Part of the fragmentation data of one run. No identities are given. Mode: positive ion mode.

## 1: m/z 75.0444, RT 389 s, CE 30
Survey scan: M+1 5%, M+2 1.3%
mass/charge,Relative
75.044,10000
57.034,1060
58.029,215
58.066,120
56.965,105

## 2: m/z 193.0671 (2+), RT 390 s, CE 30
mass/charge,Relative
136.061,10000
170.064,4302
56.050,3938
88.022,1970
284.080,1102
170.566,635
164.984,605
61.011,540
236.077,512
137.066,351

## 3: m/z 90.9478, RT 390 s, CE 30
mass/charge,Relative
72.938,10000
90.948,5452
65.039,2158
73.047,1968
56.965,1314
63.033,492

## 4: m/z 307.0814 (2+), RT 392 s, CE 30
mass/charge,Relative
130.049,10000
84.045,9146
231.042,3140
177.032,2561
355.072,2242
76.040,2239
179.048,1693
235.019,1438
243.042,1118
257.075,906

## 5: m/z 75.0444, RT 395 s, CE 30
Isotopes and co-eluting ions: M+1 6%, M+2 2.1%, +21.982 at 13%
mass/charge,Relative
75.044,10000
57.034,1102
58.029,266
58.066,176
56.965,115

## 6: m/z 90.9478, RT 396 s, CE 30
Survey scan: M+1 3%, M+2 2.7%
mass/charge,Relative
72.938,10000
90.948,5013
65.039,2441
73.047,2162
56.965,1298
63.033,496
79.018,352

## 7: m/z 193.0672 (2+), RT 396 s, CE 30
mass/charge,Relative
136.061,10000
170.065,4570
56.050,3992
88.022,1981
284.080,1191
170.566,661
164.984,587
61.011,537
236.077,482
137.066,370

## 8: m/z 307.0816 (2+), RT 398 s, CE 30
mass/charge,Relative
130.049,10000
84.045,9536
231.042,3232
177.032,2477
76.040,2358
355.072,2155
179.048,1747
235.020,1450
243.042,1115
257.075,941

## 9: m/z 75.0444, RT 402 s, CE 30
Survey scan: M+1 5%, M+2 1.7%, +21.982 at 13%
mass/charge,Relative
75.044,10000
57.034,1116
58.029,227
58.066,130
56.965,112

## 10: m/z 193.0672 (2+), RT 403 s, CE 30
mass/charge,Relative
136.061,10000
170.064,4363
56.050,4041
88.022,1954
284.080,1112
170.566,639
164.984,595
61.011,512
236.076,448
137.066,372

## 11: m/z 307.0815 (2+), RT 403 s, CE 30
mass/charge,Relative
130.049,10000
84.045,9692
231.042,3579
177.032,2581
76.040,2559
355.072,1993
179.048,1929
235.019,1578
243.042,1061
257.076,861

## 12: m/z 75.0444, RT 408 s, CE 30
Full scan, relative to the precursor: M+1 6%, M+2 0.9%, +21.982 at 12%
mass/charge,Relative
75.044,10000
57.034,1020
58.029,196
58.066,143
56.965,132

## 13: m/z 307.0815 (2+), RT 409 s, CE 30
mass/charge,Relative
130.049,10000
84.045,9775
231.042,3113
76.040,2634
177.032,2467
355.072,2292
179.048,1790
235.019,1653
243.042,1002
257.075,952

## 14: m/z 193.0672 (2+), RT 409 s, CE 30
mass/charge,Relative
136.061,10000
170.065,4006
56.050,3916
88.022,2014
284.080,1028
170.566,628
236.076,439
164.984,414
61.011,405
137.066,332

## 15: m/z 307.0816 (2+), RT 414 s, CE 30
mass/charge,Relative
130.049,10000
84.045,9727
231.042,3267
76.040,2460
177.032,2317
355.072,2083
179.048,1835
235.019,1575
243.042,1039
257.076,941

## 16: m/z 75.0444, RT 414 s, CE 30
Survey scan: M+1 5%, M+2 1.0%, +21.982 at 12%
mass/charge,Relative
75.044,10000
57.034,970
58.029,155
58.066,151
56.965,90

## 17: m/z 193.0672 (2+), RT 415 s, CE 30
mass/charge,Relative
136.061,10000
56.050,4453
170.065,4363
88.022,2026
284.080,1223
170.566,734
61.011,516
236.076,432
137.066,388

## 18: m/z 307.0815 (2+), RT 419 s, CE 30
mass/charge,Relative
84.045,10000
130.049,9790
231.042,3254
177.032,2705
76.040,2676
355.071,2269
179.048,2169
235.019,1337
243.042,971
257.075,927

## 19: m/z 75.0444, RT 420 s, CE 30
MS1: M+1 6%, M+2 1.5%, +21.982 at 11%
mass/charge,Relative
75.044,10000
57.034,939
58.029,153
58.066,94
56.965,59

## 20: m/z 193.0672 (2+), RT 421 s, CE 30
mass/charge,Relative
136.061,10000
56.050,4170
170.065,3855
88.022,1902
284.080,1136
170.566,613
61.011,488
236.077,433
137.066,414

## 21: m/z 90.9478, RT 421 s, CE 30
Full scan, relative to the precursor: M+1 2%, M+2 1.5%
mass/charge,Relative
72.938,10000
90.948,5415
65.039,2301
73.047,1881
56.965,1272
63.033,663
88.023,373
73.084,331

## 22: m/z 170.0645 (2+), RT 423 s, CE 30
mass/charge,Relative
136.061,10000
56.050,2917
88.022,1949
61.011,892
236.077,538
152.081,412
137.066,385

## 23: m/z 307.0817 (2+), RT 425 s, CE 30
mass/charge,Relative
84.045,10000
130.049,9702
231.042,3228
76.040,2549
177.032,2457
179.048,2198
355.072,2137
235.020,1890
243.042,1127
162.021,1027

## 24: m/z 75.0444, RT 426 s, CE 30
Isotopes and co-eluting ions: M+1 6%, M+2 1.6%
mass/charge,Relative
75.044,10000
57.034,876
58.029,153
58.066,116
56.965,99

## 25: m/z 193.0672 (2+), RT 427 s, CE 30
mass/charge,Relative
136.061,10000
56.050,4185
170.065,4075
88.022,1836
284.080,1101
170.566,651
61.011,498
236.077,435
137.066,385

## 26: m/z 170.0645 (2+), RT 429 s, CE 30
mass/charge,Relative
136.061,10000
56.050,3003
88.022,1785
61.011,922
236.077,453
137.066,398
152.081,329

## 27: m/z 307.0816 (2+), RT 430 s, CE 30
mass/charge,Relative
130.049,10000
84.045,9541
231.042,2920
177.032,2710
355.072,2362
76.040,2357
179.048,2332
235.020,1656
162.021,1086
257.076,1026

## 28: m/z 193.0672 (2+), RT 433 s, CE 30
mass/charge,Relative
136.061,10000
56.050,4475
170.065,4060
88.022,1962
284.080,1157
170.566,566
61.011,447
137.066,410
236.077,406

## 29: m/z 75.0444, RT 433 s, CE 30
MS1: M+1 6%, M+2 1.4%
mass/charge,Relative
75.044,10000
57.034,893
58.029,159
58.066,101

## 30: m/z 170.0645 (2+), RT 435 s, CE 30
mass/charge,Relative
136.061,10000
56.050,2827
88.022,1788
61.011,836
89.071,573
124.075,513
236.077,501
152.070,482
83.086,364
72.045,356

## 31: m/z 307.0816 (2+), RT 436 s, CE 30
mass/charge,Relative
130.049,10000
84.045,9604
231.042,3210
179.048,2766
76.040,2734
355.072,2250
177.032,2224
235.019,1405
162.021,1282
76.022,1204

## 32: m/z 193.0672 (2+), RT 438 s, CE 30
mass/charge,Relative
136.061,10000
170.065,4490
56.050,4087
88.022,1931
284.080,1120
170.566,557
61.011,538
164.984,434
236.076,394
137.066,338

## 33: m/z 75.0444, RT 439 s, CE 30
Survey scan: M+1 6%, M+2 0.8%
mass/charge,Relative
75.044,10000
57.034,1087
58.029,179
58.066,94
56.965,75
58.037,74

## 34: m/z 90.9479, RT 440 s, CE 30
mass/charge,Relative
72.938,10000
90.948,4881
65.039,2316
73.047,2141
56.965,1077
63.033,501

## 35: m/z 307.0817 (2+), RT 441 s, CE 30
mass/charge,Relative
130.049,10000
84.045,9917
231.042,3208
179.048,2544
177.032,2490
76.040,2428
355.072,2219
235.019,1598
162.021,1316
76.022,1257

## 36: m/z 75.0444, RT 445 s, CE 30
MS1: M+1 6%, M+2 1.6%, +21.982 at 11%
mass/charge,Relative
75.044,10000
57.034,959
58.029,134
58.066,96

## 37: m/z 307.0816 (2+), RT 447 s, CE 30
mass/charge,Relative
130.049,10000
84.045,9946
231.042,3125
179.048,2954
76.040,2644
177.032,2432
355.072,2404
76.022,1555
162.021,1510
235.020,1500

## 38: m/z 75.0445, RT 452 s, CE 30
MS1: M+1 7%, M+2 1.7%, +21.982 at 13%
mass/charge,Relative
75.044,10000
57.034,815
58.029,133
58.066,93

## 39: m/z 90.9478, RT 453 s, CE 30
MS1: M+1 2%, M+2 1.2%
mass/charge,Relative
72.938,10000
90.948,5542
73.047,2136
65.039,2068
56.965,868
63.033,410
73.084,345

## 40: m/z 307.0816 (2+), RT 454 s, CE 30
mass/charge,Relative
130.049,10000
84.045,9995
179.048,3259
231.042,3213
177.032,2515
76.040,2441
355.072,2054
162.021,1913
76.022,1738
235.019,1573

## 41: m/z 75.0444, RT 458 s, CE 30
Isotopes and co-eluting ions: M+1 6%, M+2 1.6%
mass/charge,Relative
75.044,10000
57.034,927
58.029,178
58.066,82

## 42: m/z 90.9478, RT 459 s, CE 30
mass/charge,Relative
72.938,10000
90.948,4885
65.039,2889
73.047,2093
56.965,911
63.033,647

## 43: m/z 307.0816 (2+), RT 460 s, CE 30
mass/charge,Relative
84.045,10000
130.049,9390
179.048,3735
231.042,2983
76.040,2444
177.032,2391
355.072,2314
162.021,2079
76.022,1891
235.019,1501

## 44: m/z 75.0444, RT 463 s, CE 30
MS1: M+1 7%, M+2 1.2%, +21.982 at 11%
mass/charge,Relative
75.044,10000
57.034,1161
58.029,213
58.066,100

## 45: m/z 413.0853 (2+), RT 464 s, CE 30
mass/charge,Relative
130.049,10000
84.045,6001
177.032,3440
208.060,3157
231.042,3018
76.040,2788
355.071,2622
97.029,2296
243.042,2081
74.006,2001

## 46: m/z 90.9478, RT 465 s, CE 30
mass/charge,Relative
72.938,10000
90.948,5265
65.039,3169
73.047,2225
56.965,882
63.033,651

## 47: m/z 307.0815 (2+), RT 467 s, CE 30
mass/charge,Relative
130.049,10000
84.045,9517
179.048,3965
231.042,3354
177.032,2810
76.040,2664
162.021,2246
355.072,2079
76.022,2058
235.019,1393

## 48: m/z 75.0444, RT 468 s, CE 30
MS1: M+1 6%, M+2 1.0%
mass/charge,Relative
75.044,10000
57.034,857
58.029,127
58.066,61

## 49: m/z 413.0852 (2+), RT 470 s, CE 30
mass/charge,Relative
130.049,10000
84.045,6436
177.032,3738
208.059,3289
231.042,3088
97.028,2805
76.040,2338
355.071,2180
74.006,2137
243.042,1764

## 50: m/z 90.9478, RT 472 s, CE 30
mass/charge,Relative
72.938,10000
90.948,5546
65.039,2800
73.047,1978
56.965,939
63.033,656

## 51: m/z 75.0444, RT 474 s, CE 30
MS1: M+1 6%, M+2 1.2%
mass/charge,Relative
75.044,10000
57.034,844
58.029,183
58.066,90

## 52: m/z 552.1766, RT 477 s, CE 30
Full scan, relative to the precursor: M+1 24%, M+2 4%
mass/charge,Relative
152.056,10000
137.045,753
284.097,708
153.059,344

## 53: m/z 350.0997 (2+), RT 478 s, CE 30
mass/charge,Relative
203.048,10000
118.032,5688
146.026,2505
221.058,2443
76.022,2001
350.100,1459
130.049,1337
84.045,1300
275.068,1218
162.021,1203

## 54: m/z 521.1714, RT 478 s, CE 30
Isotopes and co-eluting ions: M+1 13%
mass/charge,Relative
137.045,10000
70.066,404
138.049,321

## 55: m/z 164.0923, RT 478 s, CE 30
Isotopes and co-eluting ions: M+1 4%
mass/charge,Relative
164.092,10000
123.044,113
146.023,58

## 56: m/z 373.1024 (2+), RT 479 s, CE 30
mass/charge,Relative
130.049,10000
84.045,7646
129.102,4104
177.032,3330
70.066,3086
76.040,2839
208.060,2815
231.042,2438
81.034,2419
116.070,2240

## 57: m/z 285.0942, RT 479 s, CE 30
mass/charge,Relative
152.056,10000
153.059,7588
153.040,3879
154.061,754
133.049,459
70.066,331

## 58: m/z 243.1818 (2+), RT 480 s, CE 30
mass/charge,Relative
102.091,10000
243.181,6768
302.195,4800
180.065,4087
123.117,3770
193.138,3501
62.061,1772
114.055,1434
226.070,1270
84.081,1212

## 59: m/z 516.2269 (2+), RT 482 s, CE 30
mass/charge,Relative
274.091,10000
204.086,5791
189.122,5474
126.055,5063
121.028,4319
167.033,3887
186.075,3459
197.044,3374
187.107,3325
375.221,3059

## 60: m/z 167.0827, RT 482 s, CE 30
mass/charge,Relative
121.084,10000
120.081,1676
132.052,411

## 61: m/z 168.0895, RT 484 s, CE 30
mass/charge,Relative
120.081,10000
122.087,7832
121.084,3115
168.091,952
151.086,510
133.055,435
151.065,319

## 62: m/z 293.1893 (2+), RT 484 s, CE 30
mass/charge,Relative
193.138,10000
202.106,5381
293.189,5244
102.091,4116
123.117,3621
193.639,2272
143.093,1666
145.049,1120
302.195,1116
243.145,1078

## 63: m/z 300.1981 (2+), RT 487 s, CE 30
mass/charge,Relative
136.061,10000
300.196,5234
193.138,4153
143.094,3938
250.153,2810
123.117,2656
216.122,2422
202.106,1931
116.070,1790
70.066,1677

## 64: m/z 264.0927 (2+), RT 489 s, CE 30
mass/charge,Relative
192.101,10000
120.081,7583
146.096,7017
84.045,5454
179.048,3469
232.577,2642
76.022,2632
130.049,2617
86.097,2214
162.021,2155

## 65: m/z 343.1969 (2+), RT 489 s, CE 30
mass/charge,Relative
202.106,10000
243.145,8496
70.066,8477
143.093,5620
123.117,5493
116.070,4998
343.197,4299
86.097,2622
145.049,2369
213.086,2369

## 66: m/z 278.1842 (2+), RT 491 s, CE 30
mass/charge,Relative
171.125,10000
278.186,4722
123.117,3604
149.023,3530
58.066,3140
202.106,3015
258.169,2397
171.626,2302
216.122,2228
148.042,2201

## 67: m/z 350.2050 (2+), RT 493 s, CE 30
mass/charge,Relative
143.094,10000
202.106,8672
243.145,7090
250.153,6108
123.117,5264
350.205,4568
216.122,3662
145.049,1808
243.647,1775
250.655,1761

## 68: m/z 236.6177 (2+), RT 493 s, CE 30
mass/charge,Relative
164.092,10000
150.091,5044
207.099,2288
228.104,2246
135.080,2010
295.150,1689
166.085,912
161.059,906
321.129,875
121.065,838

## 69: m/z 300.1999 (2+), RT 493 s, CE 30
mass/charge,Relative
193.138,10000
89.060,9258
283.174,8623
133.085,6279
158.117,5205
300.197,5088
102.091,4109
123.116,4038
202.107,3169
70.066,2805

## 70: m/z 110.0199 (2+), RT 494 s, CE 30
mass/charge,Relative
87.004,10000
97.010,5220
88.004,5171
113.963,1930
96.009,1589
131.974,1437
98.512,1365
115.964,1283
99.512,1277
133.974,809

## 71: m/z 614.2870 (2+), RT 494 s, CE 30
mass/charge,Relative
274.091,10000
456.279,4824
357.211,4336
167.033,3416
286.175,3296
121.028,2703
204.086,2703
197.044,2446
126.055,2385
292.101,2130

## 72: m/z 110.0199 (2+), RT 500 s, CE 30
mass/charge,Relative
87.004,10000
88.004,5444
97.010,5361
113.964,2281
96.009,1864
115.964,1417
131.974,1415
98.512,1407
99.512,996
133.974,825

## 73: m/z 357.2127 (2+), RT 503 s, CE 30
mass/charge,Relative
250.153,10000
216.122,7188
143.094,5483
357.213,4346
123.117,4302
202.106,3479
250.655,3127
159.065,2383
416.226,1522
81.070,1214

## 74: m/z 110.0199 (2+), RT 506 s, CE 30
mass/charge,Relative
87.004,10000
88.004,5420
97.010,4890
113.964,2234
131.974,1628
96.009,1525
115.964,1334
98.512,1307
99.512,1095
77.999,963

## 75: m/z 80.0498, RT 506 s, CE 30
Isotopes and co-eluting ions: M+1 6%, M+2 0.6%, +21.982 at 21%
mass/charge,Relative
80.050,10000
53.003,6294
53.039,1936
53.998,958
54.034,464

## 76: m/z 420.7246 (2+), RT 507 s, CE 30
mass/charge,Relative
86.097,10000
132.101,4758
110.071,3916
596.264,1832
136.061,1792
102.055,1654
323.170,1365
467.223,1365
60.045,1316
74.060,1248

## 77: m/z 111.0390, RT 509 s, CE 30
mass/charge,Relative
88.004,10000
97.010,9326
98.007,2600
89.002,2335
69.070,1008
106.015,833
55.055,575
87.004,501
68.050,372
78.999,355

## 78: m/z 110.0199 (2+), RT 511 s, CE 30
mass/charge,Relative
87.004,10000
97.010,5713
88.004,5459
113.964,2131
96.009,1656
131.974,1455
115.964,1293
99.512,1261
98.512,1240
133.974,862

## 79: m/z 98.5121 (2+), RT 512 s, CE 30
mass/charge,Relative
81.070,10000
79.055,2096
55.055,1315
87.004,868
70.066,539
57.034,515
71.050,476
53.039,414
113.964,340
88.004,337

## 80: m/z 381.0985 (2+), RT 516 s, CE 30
mass/charge,Relative
160.042,10000
298.051,2491
114.037,1976
231.042,1556
177.032,1459
217.063,1166
130.049,1053
176.070,920
220.042,687
473.114,681

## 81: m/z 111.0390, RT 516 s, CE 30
mass/charge,Relative
88.004,10000
97.010,9556
89.002,2808
98.007,2681
69.070,1047
106.015,858
55.055,560
78.999,530
68.050,480
83.049,466

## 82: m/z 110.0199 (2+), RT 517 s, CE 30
mass/charge,Relative
87.004,10000
97.010,5278
88.004,4915
113.963,2075
96.009,1592
131.974,1412
98.512,1354
115.964,1256
99.512,938
133.974,700

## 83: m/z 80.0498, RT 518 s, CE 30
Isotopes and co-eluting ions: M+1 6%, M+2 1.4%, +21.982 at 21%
mass/charge,Relative
80.050,10000
53.003,6387
53.039,1796
53.998,1136
54.034,383
66.047,281
65.039,278
54.006,272

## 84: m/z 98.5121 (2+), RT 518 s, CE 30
mass/charge,Relative
81.070,10000
79.055,2161
55.055,1254
87.004,994
70.066,817
57.034,446
56.965,427
71.050,412
113.964,376
88.004,368

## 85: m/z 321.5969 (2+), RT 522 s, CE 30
mass/charge,Relative
160.042,10000
114.037,2693
336.100,2015
91.054,1946
218.058,1837
179.048,1484
233.058,1324
217.063,1227
76.022,1098
162.021,912

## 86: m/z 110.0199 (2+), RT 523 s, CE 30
mass/charge,Relative
87.004,10000
88.004,5098
97.010,4902
113.964,2018
96.009,1741
131.974,1394
115.964,1229
98.512,1221
99.512,978
133.974,766

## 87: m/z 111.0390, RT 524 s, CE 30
mass/charge,Relative
88.004,10000
97.010,9946
89.002,2734
98.007,2642
106.015,970
69.070,857
68.050,558
55.055,489
78.999,442

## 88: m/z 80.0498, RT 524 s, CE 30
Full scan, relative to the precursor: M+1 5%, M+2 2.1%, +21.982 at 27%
mass/charge,Relative
80.050,10000
53.003,6040
53.039,1512
53.998,941
54.034,450
54.006,298
65.039,286
66.047,212
67.990,200

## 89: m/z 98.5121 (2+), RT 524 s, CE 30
mass/charge,Relative
81.070,10000
79.055,2108
55.055,1292
70.066,780
87.004,707
57.034,580
71.050,436
56.965,427
100.076,365
53.039,352

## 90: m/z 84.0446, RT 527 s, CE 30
mass/charge,Relative
84.045,10000
56.050,2598
53.003,306
67.054,120

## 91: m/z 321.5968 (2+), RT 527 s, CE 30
mass/charge,Relative
160.042,10000
114.037,2830
336.100,2100
91.054,1827
218.058,1765
179.048,1602
233.058,1356
217.063,1227
76.022,1113
162.021,1055

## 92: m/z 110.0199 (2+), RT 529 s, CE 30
mass/charge,Relative
87.004,10000
97.010,5439
88.004,5259
113.964,2173
96.009,1764
131.974,1464
115.964,1437
98.512,1292
99.512,1070
77.999,756

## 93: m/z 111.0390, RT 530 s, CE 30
mass/charge,Relative
88.004,10000
97.010,8901
98.007,2532
89.002,2449
69.070,977
106.015,903
55.055,522
87.004,482
78.999,367
68.050,366

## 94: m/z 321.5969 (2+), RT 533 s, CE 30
mass/charge,Relative
160.042,10000
114.037,2588
336.099,2346
91.054,1799
218.058,1622
233.058,1578
179.047,1488
76.022,1328
217.063,1107
162.021,995

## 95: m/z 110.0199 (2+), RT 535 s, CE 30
mass/charge,Relative
87.004,10000
88.004,6250
97.010,5503
113.964,2277
96.009,1862
131.974,1556
115.964,1476
98.512,1167
99.512,1020
133.974,872

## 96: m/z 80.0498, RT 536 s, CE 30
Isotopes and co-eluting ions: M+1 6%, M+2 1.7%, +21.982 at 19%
mass/charge,Relative
80.050,10000
53.003,6509
53.039,1541
53.998,1064
54.034,396
66.047,336
67.990,328
65.039,318
54.006,282

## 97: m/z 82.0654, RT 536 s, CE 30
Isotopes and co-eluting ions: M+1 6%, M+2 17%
mass/charge,Relative
55.055,10000
53.003,8589
82.066,4443
80.058,2627
56.965,2061
53.998,1061
71.029,960
70.075,671
59.966,406
67.975,386

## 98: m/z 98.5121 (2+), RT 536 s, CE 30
mass/charge,Relative
81.070,10000
79.055,2102
55.055,1392
70.066,909
87.004,690
57.034,513
71.050,456
53.039,417
113.963,314

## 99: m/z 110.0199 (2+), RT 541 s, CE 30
mass/charge,Relative
87.004,10000
88.004,5459
97.010,5161
113.964,2427
96.009,1848
131.974,1427
115.964,1293
98.512,1285
99.512,957
133.974,781

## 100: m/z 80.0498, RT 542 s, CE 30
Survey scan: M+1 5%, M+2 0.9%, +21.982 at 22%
mass/charge,Relative
80.050,10000
53.003,6011
53.039,1656
53.998,930
54.035,559
54.006,266

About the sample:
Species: Homo sapiens
Time: 72 h pyruvate deprivation
Method: positive mode, HSS T3 reversed phase
Treatment: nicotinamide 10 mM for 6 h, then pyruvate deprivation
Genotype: SIRT3 knockdown (shSIRT3)
Material: colorectal cancer cells
Strain: RKO
Study: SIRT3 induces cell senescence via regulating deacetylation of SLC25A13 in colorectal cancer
